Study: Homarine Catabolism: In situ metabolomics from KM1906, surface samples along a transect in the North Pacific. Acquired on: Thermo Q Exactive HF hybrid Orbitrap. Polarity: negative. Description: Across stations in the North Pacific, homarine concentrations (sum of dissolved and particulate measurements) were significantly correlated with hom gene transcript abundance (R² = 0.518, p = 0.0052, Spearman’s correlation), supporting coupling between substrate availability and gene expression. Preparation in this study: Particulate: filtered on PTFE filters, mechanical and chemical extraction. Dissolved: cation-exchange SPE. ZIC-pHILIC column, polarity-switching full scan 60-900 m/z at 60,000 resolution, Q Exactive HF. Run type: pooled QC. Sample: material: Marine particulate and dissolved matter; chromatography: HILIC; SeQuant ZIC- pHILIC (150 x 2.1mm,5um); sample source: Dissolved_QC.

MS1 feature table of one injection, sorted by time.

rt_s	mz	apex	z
898	61.037	6.3e4	-
899	129.055	4.3e4	-
900	92.024	9.8e4	-
900	360.889	6.8e4	-
901	82.040	6.1e4	-
901	175.024	6.0e4	-
901	124.109	4.1e4	-
903	124.086	4.4e4	-
903	380.863	9.0e4	-
903	98.024	8.5e4	-
903	171.139	6.0e4	-
904	436.858	5.6e4	-
905	320.896	1.6e5	-
908	96.984	8.4e4	-
909	74.024	8.5e4	-
909	360.889	6.8e4	-
909	138.019	6.7e4	-
909	458.840	6.7e4	-
910	68.013	1.1e5	-
910	87.008	7.0e4	-
910	335.902	5.9e4	-
912	204.913	6.9e4	-
912	297.918	6.7e4	-
913	212.877	1.6e5	-
913	195.992	1.2e5	-
913	211.787	6.2e4	-
914	117.928	2.5e5	-
914	109.040	2.4e5	-
914	83.024	2.3e5	-
914	107.035	1.9e5	-
914	211.277	1.7e5	-
914	65.013	1.6e5	-
914	92.024	1.1e5	-
914	145.051	9.3e4	-
915	118.926	9.7e4	-
915	99.925	9.7e4	-
915	216.076	4.8e4	-
916	85.028	8.9e4	-
916	63.961	6.7e4	-
917	112.998	6.6e4	-
917	88.003	5.3e4	-
917	78.958	5.5e4	-
917	124.040	4.8e4	-
918	212.017	1.5e5	-
918	180.958	9.2e4	-
919	61.001	2.5e5	-
919	117.018	1.0e5	-
919	61.037	7.7e4	-
920	171.139	6.5e4	-
920	140.965	4.4e4	-
921	212.132	1.5e5	-
921	157.011	7.7e4	-
921	124.086	4.8e4	-
922	283.630	7.5e4	-
922	328.925	6.6e4	-
922	93.017	4.3e4	-
923	256.237	7.1e4	-
923	420.855	6.5e4	-
923	93.008	4.0e4	-
924	212.240	1.2e5	-
924	68.013	7.5e4	-
924	86.024	6.0e4	-
924	237.124	5.9e4	-
924	155.946	4.4e4	-
925	240.871	1.8e5	-
925	273.884	1.4e5	-
925	238.870	1.3e5	-
925	237.871	1.1e5	-
926	234.872	9.5e4	-
926	242.873	6.6e4	-
927	227.034	1.1e5	-
927	124.108	5.9e4	-
928	458.840	9.6e4	-
928	61.036	8.4e4	-
929	414.876	7.9e4	-
929	118.926	7.2e4	-
929	274.881	5.8e4	-
931	204.913	7.1e4	-
931	78.958	5.7e4	-
933	145.051	2.5e5	-
933	91.029	2.5e5	-
933	120.056	1.7e5	-
933	148.051	1.5e5	-
933	105.045	1.4e5	-
933	163.062	1.2e5	-
933	121.051	9.9e4	-
933	159.067	8.4e4	-
933	123.055	8.1e4	-
933	135.035	7.2e4	-
933	95.975	5.3e4	-
934	358.881	1.6e5	-
935	83.024	2.4e5	-
935	92.024	1.5e5	-
935	136.051	1.2e5	-
935	87.008	6.5e4	-
935	299.914	6.4e4	-
935	129.055	6.0e4	-
936	420.855	8.2e4	-
937	276.932	1.6e5	-
937	280.904	9.4e4	-
937	77.968	6.0e4	-
937	93.017	5.4e4	-
938	138.987	4.3e4	-
938	396.866	4.0e4	-
939	436.858	7.4e4	-
939	274.881	5.5e4	-
940	89.023	5.0e4	-
941	406.903	6.4e4	-
941	137.940	1.1e5	-
941	81.045	5.5e4	-
941	124.108	3.6e4	-
943	135.944	2.2e5	-
943	124.017	4.3e4	-
944	398.873	1.2e5	-
944	123.055	8.3e4	-
944	82.040	7.2e4	-
945	336.899	2.3e5	-
945	132.056	2.2e5	-
945	121.051	9.3e4	-
945	93.008	5.4e4	-
946	360.889	7.6e4	-
946	61.027	5.3e4	-
947	198.954	1.9e5	-
947	257.925	9.8e4	-
947	215.082	5.9e4	-
947	95.975	4.0e4	-
948	259.921	7.5e4	-
948	88.987	6.4e4	-
948	105.045	5.3e4	-
949	146.097	6.5e4	-
950	129.055	7.1e4	-
951	380.863	9.2e4	-
951	74.992	7.1e4	-
951	102.055	6.4e4	-
952	283.630	7.3e4	-
952	274.881	5.3e4	-
953	212.018	1.3e5	-
953	157.011	7.5e4	-
953	171.139	7.0e4	-
954	61.009	1.1e5	-
954	85.028	6.4e4	-
954	178.903	3.7e4	-
954	458.840	7.3e4	-
954	337.898	5.0e4	-
955	335.903	6.8e4	-
956	212.235	2.4e5	-
956	93.017	3.9e4	-
957	61.115	1.6e5	-
957	197.958	4.5e4	-
959	140.965	4.8e4	-
960	91.980	4.4e4	-
962	102.055	5.7e4	-
962	88.003	4.9e4	-
964	83.024	2.3e5	-
964	92.024	9.9e4	-
964	82.029	9.9e4	-
964	98.024	9.0e4	-
964	82.040	5.8e4	-
964	124.051	5.2e4	-
965	212.240	1.0e5	-
966	117.928	2.6e5	-
966	145.051	2.0e5	-
966	120.056	2.0e5	-
966	121.051	1.5e5	-
966	163.062	1.4e5	-
966	134.035	1.3e5	-
966	136.051	1.2e5	-
966	131.035	1.2e5	-
966	148.051	1.2e5	-
966	122.035	9.8e4	-
966	133.051	9.5e4	-
966	159.067	8.3e4	-
966	123.055	7.0e4	-
966	61.036	6.1e4	-
966	110.035	6.1e4	-
967	91.029	2.0e5	-
967	297.918	1.0e5	-
967	111.019	4.7e4	-
967	61.002	1.5e5	-
967	87.008	6.3e4	-
967	178.903	4.4e4	-
969	61.115	2.0e5	-
969	196.903	9.4e4	-
971	420.856	5.8e4	-
971	211.067	5.7e4	-
972	89.023	6.0e4	-
973	436.858	1.0e5	-
973	180.958	8.4e4	-
973	88.003	6.4e4	-
974	212.241	8.9e4	-
975	200.986	5.1e4	-
975	140.965	4.5e4	-
976	131.035	1.3e5	-
976	105.045	8.5e4	-
976	90.009	6.6e4	-
976	270.889	4.3e4	-
977	250.948	6.5e4	-
977	137.940	4.4e4	-
978	95.024	8.1e4	-
978	150.067	6.9e4	-
